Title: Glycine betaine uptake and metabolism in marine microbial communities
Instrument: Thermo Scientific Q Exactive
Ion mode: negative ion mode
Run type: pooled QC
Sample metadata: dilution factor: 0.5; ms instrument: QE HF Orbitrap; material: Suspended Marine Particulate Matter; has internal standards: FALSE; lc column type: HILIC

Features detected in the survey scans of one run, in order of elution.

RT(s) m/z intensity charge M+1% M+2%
864 249.9705 1.6e5 - - -
865 61.0270 3.3e5 - - -
865 336.8594 3.1e5 - - -
865 114.9353 2.6e5 - - -
865 61.9984 1.9e5 - - -
865 61.0084 1.8e5 - - -
866 434.8141 2.8e5 - - -
866 112.9982 1.3e5 - - -
867 60.9568 3.1e5 - - -
867 254.8569 1.5e5 - - -
867 336.8477 1.4e5 - - -
867 149.0084 1.2e5 - - -
867 238.8913 1.2e5 - - -
868 96.9687 4.0e5 - - -
868 105.9349 2.2e5 - - -
868 238.8789 1.7e5 - - -
868 72.0079 1.2e5 - - -
869 60.9824 5.6e5 - - -
869 176.9321 2.0e5 - - -
869 112.9846 2.0e5 - - -
870 158.9339 1.7e5 - - -
871 192.9098 2.1e5 - - -
871 115.0391 1.4e5 - - -
872 63.9995 1.5e5 - - -
872 116.9335 1.3e5 - - -
872 242.9044 1.1e5 - - -
873 228.0140 1.5e5 - - -
873 199.1701 1.2e5 - - -
874 61.0270 3.3e5 - - -
874 134.0351 2.7e5 - - -
874 110.0348 1.5e5 - - -
874 189.0775 1.4e5 - - -
874 88.0029 1.2e5 - - -
875 314.8823 1.0e5 - - -
876 171.1385 1.4e5 - - -
877 256.8908 1.5e5 - - -
878 228.0110 1.8e5 - - -
879 103.0026 1.1e5 - - -
880 98.9657 2.2e5 - - -
880 117.0183 2.1e5 - - -
881 253.9029 1.7e5 - - -
882 224.9066 1.2e5 - - -
883 92.0243 2.6e5 - - -
883 61.0099 2.3e5 - - -
883 228.0090 1.9e5 - - -
883 214.0804 1.3e5 - - -
883 72.0080 1.2e5 - - -
884 61.0040 2.7e5 - - -
884 60.9787 2.2e5 - - -
884 206.9522 1.4e5 - - -
885 141.0006 1.0e5 - - -
886 125.8990 1.4e5 - - -
886 314.8818 1.3e5 - - -
887 189.0778 8.9e4 - - -
887 223.9249 8.0e4 - - -
888 265.9107 1.8e5 - - -
888 184.0069 1.1e5 - - -
889 61.0054 2.5e5 - - -
889 60.9793 2.5e5 - - -
893 61.9982 2.3e5 - - -
893 176.9321 1.2e5 - - -
894 61.0270 3.2e5 - - -
894 236.9148 1.1e5 - - -
895 60.9672 3.0e5 - - -
895 129.0548 1.1e5 - - -
895 116.9334 1.1e5 - - -
895 152.9170 1.0e5 - - -
895 224.9070 1.0e5 - - -
896 122.9666 1.5e5 - - -
896 138.0665 1.2e5 - - -
896 328.8800 8.8e4 - - -
897 129.0912 9.6e4 - - -
897 234.8725 9.3e4 - - -
898 222.9298 1.1e5 - - -
899 105.0447 3.8e5 - - -
899 130.0402 3.4e5 - - -
899 90.0086 2.4e5 - - -
899 133.0398 1.5e5 - - -
899 314.8820 1.3e5 - - -
899 173.0461 1.1e5 - - -
899 182.9551 7.3e4 - - -
900 144.0559 1.3e5 - - -
901 188.9390 1.1e5 - - -
901 103.0026 1.1e5 - - -
901 100.0394 9.4e4 - - -
902 125.8990 1.2e5 - - -
903 228.0101 2.1e5 - - -
903 107.0241 1.8e5 - - -
903 227.9158 1.7e5 - - -
904 286.8891 1.9e5 - - -
904 87.0077 1.3e5 - - -
904 74.0236 1.3e5 - - -
905 133.0511 3.4e5 - - -
905 147.0668 2.5e5 - - -
905 175.0620 2.2e5 - - -
905 121.0397 1.2e5 - - -
905 109.9410 1.0e5 - - -
906 114.9353 2.4e5 - - -
906 346.8775 1.6e5 - - -
906 203.9286 1.5e5 - - -
906 256.2367 1.4e5 - - -
907 108.0193 1.5e5 - - -
908 228.0080 1.7e5 - - -
908 137.0347 1.0e5 - - -
908 114.0186 9.8e4 - - -
909 205.1596 3.2e5 - - -
909 184.9375 1.9e5 - - -
909 228.9320 1.5e5 - - -
909 264.8998 1.1e5 - - -
909 116.9335 1.1e5 - - -
912 63.9995 1.6e5 - - -
912 315.8838 1.0e5 - - -
913 121.0510 5.0e5 - - -
913 134.0351 4.2e5 - - -
913 159.0669 3.0e5 - - -
913 162.0666 2.5e5 - - -
913 138.0664 2.2e5 - - -
913 110.0349 2.0e5 - - -
913 172.0623 1.9e5 - - -
913 124.0507 1.7e5 - - -
913 314.8819 1.4e5 - - -
914 171.1385 1.3e5 - - -
915 210.0593 1.2e5 - - -
917 214.0807 1.7e5 - - -
917 118.0080 1.2e5 - - -
917 164.9388 1.1e5 - - -
917 312.9026 1.0e5 - - -
918 265.9103 1.8e5 - - -
918 253.9030 1.6e5 - - -
920 117.0183 1.7e5 - - -
921 118.0400 4.4e5 - - -
921 90.0087 4.0e5 - - -
921 134.0351 3.1e5 - - -
921 61.0274 2.7e5 - - -
921 202.0733 1.6e5 - - -
921 172.0623 1.4e5 - - -
921 227.9158 1.2e5 - - -
921 85.0284 1.2e5 - - -
921 129.0912 1.1e5 - - -
921 256.2367 1.0e5 - - -
922 60.9669 3.5e5 - - -
922 222.9300 9.9e4 - - -
923 60.9667 2.2e5 - - -
923 115.0391 1.4e5 - - -
924 112.9846 1.3e5 - - -
924 184.0624 1.1e5 - - -
925 65.0134 6.1e5 - - -
925 148.0508 5.6e5 - - -
925 171.0670 4.6e5 - - -
925 82.0287 4.2e5 - - -
925 122.0349 3.7e5 - - -
925 177.0776 2.7e5 - - -
925 144.0559 1.4e5 - - -
925 166.0537 1.4e5 - - -
925 146.0717 1.3e5 - - -
925 314.8820 1.2e5 - - -
925 118.9411 1.1e5 - - -
926 264.9001 1.5e5 - - -
926 211.9176 1.1e5 - - -
926 245.9139 1.1e5 - - -
926 196.9353 7.8e4 - - -
927 249.9704 1.8e5 - - -
927 228.9320 1.4e5 - - -
927 280.8980 8.2e4 - - -
928 61.0107 1.7e5 - - -
928 117.9277 1.3e5 - - -
928 134.9811 1.0e5 - - -
929 95.0240 3.8e5 - - -
929 173.0826 2.4e5 - - -
929 190.0730 2.2e5 - - -
929 138.0664 2.0e5 - - -
929 61.0097 1.2e5 - - -
930 247.9122 2.2e5 - - -
930 61.9981 2.0e5 - - -
930 199.1701 1.0e5 - - -
932 61.0269 3.0e5 - - -
932 143.9148 2.4e5 - - -
932 60.9672 5.1e5 - - -
932 114.9352 2.4e5 - - -
932 99.9247 1.9e5 - - -
932 120.9714 1.2e5 - - -
933 61.0042 3.8e5 - - -
933 87.0077 1.3e5 - - -
934 118.0080 1.5e5 - - -
936 214.0808 1.4e5 - - -
936 198.9557 9.8e4 - - -
937 222.9298 1.2e5 - - -
937 129.0548 8.9e4 - - -
937 125.8990 8.9e4 - - -
938 122.0350 6.4e5 - - -
938 121.0510 6.0e5 - - -
938 136.0507 5.7e5 - - -
938 92.0243 5.7e5 - - -
938 134.0351 5.4e5 - - -
938 90.0086 5.2e5 - - -
938 120.0558 5.0e5 - - -
938 133.0510 4.9e5 - - -
938 118.0401 4.2e5 - - -
938 130.0402 4.2e5 - - -
938 157.0512 4.2e5 - - -
